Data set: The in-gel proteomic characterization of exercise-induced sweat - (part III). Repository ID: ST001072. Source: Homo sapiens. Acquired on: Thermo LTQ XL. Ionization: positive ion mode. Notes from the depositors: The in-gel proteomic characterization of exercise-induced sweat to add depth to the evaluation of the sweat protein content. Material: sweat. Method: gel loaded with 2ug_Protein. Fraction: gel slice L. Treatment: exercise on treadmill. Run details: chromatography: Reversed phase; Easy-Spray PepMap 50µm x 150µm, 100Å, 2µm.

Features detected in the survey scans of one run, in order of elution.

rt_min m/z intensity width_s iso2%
19.27 616.219 1.2e5 45 -
19.27 355.124 1.1e5 53 -
19.27 586.747 1.1e5 30 -
19.27 1131.533 9.8e4 53 -
19.27 359.239 9.0e4 83 -
19.27 373.134 8.7e4 37 -
19.36 575.756 2.9e5 45 -
19.36 583.739 1.3e5 75 -
19.36 501.192 9.8e4 37 -
19.36 982.457 8.1e4 60 -
19.57 601.764 8.2e4 22 -
19.94 717.981 1.7e5 22 -
19.94 581.517 9.6e4 22 -
19.94 581.266 9.3e4 22 -
20.31 617.530 1.9e5 22 -
20.31 617.279 1.5e5 22 -
20.55 1012.446 8.4e4 51 -
20.66 466.997 1.1e5 72 -
20.90 782.673 1.6e5 29 -
20.90 459.034 1.2e5 141 -
21.03 461.010 7.7e4 120 -
21.15 484.065 2.4e5 105 19
21.27 572.996 1.8e5 91 15
21.27 459.003 1.4e5 85 -
21.27 714.838 1.0e5 25 -
21.27 903.013 9.0e4 67 -
21.36 1045.560 1.2e6 25 16
21.36 445.015 1.1e6 280 18
21.36 523.283 5.3e5 25 -
21.36 758.412 4.9e5 25 -
21.36 932.476 2.7e5 25 -
21.36 661.360 2.4e5 33 -
21.36 845.444 2.1e5 25 -
21.36 379.710 1.8e5 33 -
21.36 909.029 1.6e5 91 -
21.36 590.323 1.4e5 25 -
21.36 963.037 1.2e5 77 41
21.36 423.226 1.1e5 25 -
21.36 489.276 7.7e4 25 -
21.46 993.047 2.0e5 105 36
